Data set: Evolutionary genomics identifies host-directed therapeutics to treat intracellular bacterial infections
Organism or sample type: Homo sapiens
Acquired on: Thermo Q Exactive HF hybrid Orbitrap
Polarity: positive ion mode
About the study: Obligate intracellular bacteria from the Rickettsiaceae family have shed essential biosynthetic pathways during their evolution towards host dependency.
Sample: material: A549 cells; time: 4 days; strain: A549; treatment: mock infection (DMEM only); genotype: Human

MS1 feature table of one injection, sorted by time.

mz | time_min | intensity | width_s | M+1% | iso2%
180.087 | 9.98 | 2.8e5 | 3 | - | -
658.021 | 9.98 | 2.5e5 | 3 | 78 | -
542.068 | 9.98 | 2.4e5 | 2 | - | -
100.076 | 9.99 | 2.0e6 | 3 | - | -
554.078 | 9.99 | 1.7e6 | 3 | 17 | -
504.917 | 9.99 | 9.0e5 | 7 | - | -
427.921 | 9.99 | 7.1e5 | 3 | 64 | -
451.167 | 9.99 | 5.6e5 | 3 | 13 | -
88.076 | 9.99 | 8.9e5 | 47 | - | -
517.935 | 9.99 | 3.4e5 | 3 | 71 | -
77.039 | 9.99 | 3.3e5 | 2 | - | -
330.208 | 10.00 | 1.2e6 | 3 | 44 | -
202.997 | 10.00 | 5.7e5 | 2 | - | -
179.048 | 10.01 | 2.6e5 | 4 | - | -
422.706 | 10.01 | 1.1e6 | 3 | 46 | -
652.315 | 10.01 | 4.2e5 | 3 | 61 | -
779.609 | 10.01 | 2.7e5 | 7 | - | -
298.052 | 10.02 | 9.4e5 | 3 | - | -
469.270 | 10.02 | 7.0e5 | 4 | 45 | -
293.135 | 10.02 | 5.5e5 | 3 | - | -
173.134 | 10.02 | 3.5e5 | 3 | - | -
249.163 | 10.03 | 2.6e5 | 4 | - | -
306.197 | 10.04 | 3.4e5 | 3 | 33 | -
779.426 | 10.04 | 2.4e5 | 5 | - | -
93.074 | 10.04 | 2.2e6 | 4 | - | -
473.199 | 10.04 | 3.6e5 | 3 | 23 | -
857.369 | 10.04 | 3.1e5 | 4 | - | -
687.008 | 10.04 | 2.6e5 | 4 | 41 | -
380.112 | 10.04 | 2.5e5 | 3 | - | -
714.724 | 10.04 | 2.4e5 | 3 | - | -
567.062 | 10.05 | 9.8e5 | 3 | 19 | -
64.897 | 10.05 | 5.2e5 | 3 | - | -
64.899 | 10.05 | 2.8e5 | 3 | - | -
146.019 | 10.05 | 2.3e5 | 3 | - | -
589.030 | 10.06 | 2.6e6 | 3 | 29 | 19
422.036 | 10.06 | 2.3e6 | 3 | 10 | -
156.592 | 10.06 | 7.6e5 | 5 | 14 | -
273.174 | 10.06 | 4.9e5 | 3 | 27 | -
443.758 | 10.06 | 3.8e5 | 3 | 45 | -
214.640 | 10.06 | 3.3e5 | 4 | - | -
214.074 | 10.06 | 2.5e5 | 10 | - | -
97.028 | 10.06 | 3.7e5 | 3 | - | -
82.014 | 10.06 | 3.3e5 | 9 | - | -
200.637 | 10.06 | 3.0e5 | 5 | - | -
94.545 | 10.06 | 2.4e5 | 3 | - | -
169.046 | 10.07 | 2.6e6 | 9 | 13 | 15
123.040 | 10.07 | 2.0e6 | 8 | 4 | 15
94.045 | 10.07 | 1.7e6 | 4 | - | -
155.030 | 10.07 | 1.4e6 | 9 | - | -
111.009 | 10.07 | 7.0e5 | 9 | - | -
129.020 | 10.07 | 5.6e5 | 7 | - | -
164.067 | 10.07 | 3.5e5 | 8 | - | -
141.051 | 10.07 | 3.0e5 | 9 | - | -
475.952 | 10.08 | 1.5e6 | 3 | 83 | -
82.537 | 10.08 | 9.4e5 | 7 | - | -
713.424 | 10.08 | 9.2e5 | 3 | 68 | -
88.076 | 10.08 | 7.8e5 | 3 | - | -
444.732 | 10.08 | 7.0e5 | 4 | 55 | -
323.091 | 10.08 | 3.5e5 | 7 | - | -
194.059 | 10.08 | 2.6e5 | 8 | - | -
223.989 | 10.08 | 2.5e5 | 7 | - | -
100.076 | 10.09 | 2.0e6 | 6 | - | -
95.049 | 10.09 | 7.2e5 | 28 | - | -
462.262 | 10.09 | 4.4e5 | 3 | 42 | -
151.028 | 10.10 | 2.4e5 | 6 | - | -
93.074 | 10.11 | 2.0e6 | 3 | - | -
590.089 | 10.11 | 1.1e6 | 3 | 21 | -
347.229 | 10.11 | 3.8e5 | 3 | - | -
444.031 | 10.11 | 3.7e5 | 3 | - | -
203.006 | 10.11 | 9.2e5 | 10 | 11 | 16
207.985 | 10.11 | 6.9e5 | 11 | 14 | 15
439.893 | 10.11 | 3.7e5 | 3 | 85 | -
154.036 | 10.11 | 2.8e5 | 9 | - | -
100.076 | 10.12 | 1.9e6 | 2 | - | -
192.062 | 10.12 | 1.8e6 | 9 | 11 | -
265.015 | 10.12 | 1.6e6 | 7 | - | -
94.045 | 10.12 | 1.2e6 | 5 | - | -
669.867 | 10.12 | 6.7e5 | 3 | - | -
266.016 | 10.12 | 5.3e5 | 6 | - | -
267.013 | 10.12 | 4.6e5 | 7 | - | -
669.616 | 10.12 | 4.3e5 | 4 | 109 | -
449.063 | 10.12 | 3.9e5 | 3 | 31 | -
316.987 | 10.12 | 3.8e5 | 5 | 32 | 22
241.999 | 10.12 | 3.7e5 | 7 | - | -
225.996 | 10.12 | 3.2e5 | 6 | - | -
249.012 | 10.12 | 3.1e5 | 10 | - | -
670.368 | 10.12 | 2.7e5 | 3 | - | -
95.044 | 10.12 | 2.6e5 | 8 | - | -
114.004 | 10.12 | 2.5e5 | 8 | - | -
95.049 | 10.13 | 6.8e5 | 2 | - | -
88.076 | 10.15 | 9.4e5 | 6 | - | -
552.283 | 10.15 | 4.5e5 | 4 | 62 | -
114.066 | 10.16 | 2.4e6 | 5 | - | -
166.114 | 10.16 | 2.3e6 | 4 | 15 | -
93.074 | 10.16 | 2.2e6 | 11 | - | -
100.076 | 10.16 | 1.9e6 | 3 | - | -
284.171 | 10.16 | 1.2e6 | 9 | 12 | -
132.077 | 10.16 | 9.1e5 | 14 | - | -
90.055 | 10.16 | 8.2e5 | 12 | - | -
635.127 | 10.16 | 7.5e5 | 3 | 47 | 25
